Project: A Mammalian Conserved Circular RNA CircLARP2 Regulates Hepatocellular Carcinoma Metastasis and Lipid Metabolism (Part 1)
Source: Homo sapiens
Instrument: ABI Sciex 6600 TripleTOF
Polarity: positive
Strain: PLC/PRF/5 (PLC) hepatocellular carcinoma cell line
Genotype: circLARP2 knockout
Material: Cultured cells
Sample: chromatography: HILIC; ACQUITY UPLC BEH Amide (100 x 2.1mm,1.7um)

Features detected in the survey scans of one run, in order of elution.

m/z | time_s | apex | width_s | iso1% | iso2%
1483.9338 | 660 | 2.9e6 | 4 | - | -
1466.9080 | 661 | 1.7e7 | 7 | 97 | 44
1493.1701 | 661 | 1.7e7 | 10 | - | -
751.5932 | 661 | 2.7e6 | 9 | - | -
1530.1796 | 662 | 2.0e7 | 6 | 84 | 43
772.6409 | 662 | 2.2e6 | 6 | - | -
836.6148 | 662 | 2.1e7 | 8 | 58 | -
798.6284 | 662 | 1.7e7 | 9 | 18 | -
829.6760 | 662 | 8.8e6 | 7 | 58 | -
1497.1104 | 662 | 2.1e6 | 6 | - | -
1440.8922 | 663 | 7.6e6 | 6 | 77 | 48
1556.1978 | 664 | 2.1e7 | 5 | 93 | 50
766.5706 | 664 | 1.6e7 | 7 | 63 | -
1541.2056 | 664 | 9.6e6 | 12 | - | -
1583.2128 | 664 | 7.5e6 | 6 | - | -
1263.8285 | 664 | 3.4e6 | 5 | - | -
630.6166 | 664 | 2.8e6 | 3 | - | -
282.2786 | 664 | 2.7e6 | 7 | - | -
1566.2149 | 665 | 9.3e6 | 5 | 67 | -
537.5351 | 665 | 8.6e6 | 6 | 38 | -
1564.1984 | 665 | 5.8e6 | 9 | - | -
1586.2062 | 665 | 5.4e6 | 8 | - | -
504.3441 | 665 | 4.3e6 | 10 | - | -
1595.2136 | 665 | 2.4e6 | 8 | 116 | -
1538.1856 | 666 | 8.7e6 | 6 | 89 | -
834.6365 | 666 | 2.3e6 | 4 | - | -
540.5342 | 667 | 2.6e7 | 6 | 32 | -
1544.1993 | 667 | 2.6e7 | 6 | 104 | -
1540.1996 | 667 | 1.3e7 | 9 | - | -
1548.1976 | 667 | 8.6e6 | 6 | 83 | -
1574.2066 | 667 | 7.8e6 | 5 | 67 | -
522.5238 | 667 | 6.9e6 | 7 | - | -
1565.1974 | 667 | 6.3e6 | 10 | - | -
1570.2109 | 667 | 5.6e6 | 9 | 77 | -
645.5803 | 667 | 4.2e6 | 7 | - | -
832.6203 | 667 | 3.5e6 | 4 | - | -
217.8473 | 667 | 3.2e6 | 25 | - | -
1577.1740 | 667 | 2.7e6 | 5 | - | -
706.5377 | 668 | 4.8e6 | 12 | - | -
743.5723 | 668 | 2.8e6 | 5 | - | -
848.6500 | 669 | 2.2e7 | 8 | 55 | -
392.2914 | 669 | 9.1e6 | 6 | - | -
1550.1500 | 669 | 4.9e6 | 5 | 110 | -
1440.1708 | 669 | 1.3e7 | 6 | 92 | 42
385.2730 | 669 | 8.6e6 | 6 | - | -
1553.1101 | 669 | 7.0e6 | 5 | - | -
1497.1402 | 669 | 6.9e6 | 5 | - | -
1552.1104 | 669 | 4.5e6 | 5 | - | -
798.5378 | 669 | 4.2e6 | 7 | - | -
508.2815 | 669 | 3.9e6 | 6 | - | -
795.5690 | 669 | 2.9e6 | 5 | - | -
635.5388 | 670 | 2.5e7 | 8 | 57 | -
802.5743 | 670 | 8.2e6 | 9 | 50 | 34
294.3147 | 670 | 4.2e6 | 4 | - | -
797.6551 | 671 | 1.0e7 | 5 | - | -
742.5694 | 671 | 6.9e6 | 9 | - | -
1508.1908 | 671 | 4.2e6 | 12 | - | -
1546.2155 | 672 | 2.3e7 | 12 | 113 | 51
1523.1516 | 672 | 1.5e7 | 7 | 61 | -
1533.1987 | 672 | 8.3e6 | 20 | - | -
1473.1423 | 672 | 8.1e6 | 6 | 48 | -
1559.2130 | 672 | 7.3e6 | 11 | - | -
1499.1579 | 672 | 6.0e6 | 11 | - | -
1584.2232 | 672 | 3.6e6 | 16 | 82 | -
807.5707 | 672 | 2.6e6 | 4 | - | -
839.6342 | 673 | 2.6e7 | 16 | 29 | -
585.5231 | 673 | 7.1e6 | 6 | 46 | -
757.5565 | 673 | 5.5e6 | 6 | - | -
363.2880 | 673 | 4.7e6 | 6 | - | -
1507.1824 | 673 | 5.8e6 | 19 | - | -
615.5349 | 673 | 4.2e6 | 7 | - | -
731.5764 | 673 | 2.9e6 | 7 | - | -
598.4861 | 673 | 2.6e6 | 6 | - | -
1472.1379 | 674 | 7.3e6 | 5 | - | -
1500.1587 | 674 | 3.3e6 | 6 | - | -
756.5529 | 675 | 1.3e7 | 6 | - | -
785.6232 | 675 | 8.7e6 | 21 | - | -
1498.1512 | 675 | 6.0e6 | 12 | - | -
594.5805 | 675 | 5.6e6 | 6 | - | -
757.5900 | 675 | 2.8e6 | 11 | - | -
1480.1682 | 675 | 2.6e6 | 9 | - | -
753.5609 | 676 | 2.1e7 | 22 | - | -
782.5671 | 677 | 1.1e7 | 11 | - | -
658.5404 | 677 | 4.2e6 | 6 | - | -
1525.1742 | 678 | 7.3e6 | 6 | 56 | -
756.5876 | 678 | 5.4e6 | 11 | - | -
1542.2183 | 678 | 1.4e7 | 8 | 102 | -
534.5242 | 678 | 8.7e6 | 6 | 44 | -
516.5130 | 678 | 4.1e6 | 4 | - | -
784.5625 | 678 | 3.5e6 | 6 | - | -
415.3193 | 678 | 1.8e6 | 7 | - | -
637.5549 | 679 | 7.0e6 | 10 | - | -
1567.2075 | 679 | 2.4e6 | 5 | - | -
641.5504 | 679 | 2.3e6 | 8 | - | -
1568.2322 | 680 | 1.0e7 | 8 | 84 | 41
820.5825 | 680 | 5.5e6 | 8 | 61 | -
715.5431 | 680 | 3.3e6 | 5 | - | -
832.6205 | 681 | 6.9e6 | 9 | - | -
818.6014 | 681 | 5.0e6 | 10 | - | -
1572.2280 | 681 | 4.8e6 | 8 | 95 | -
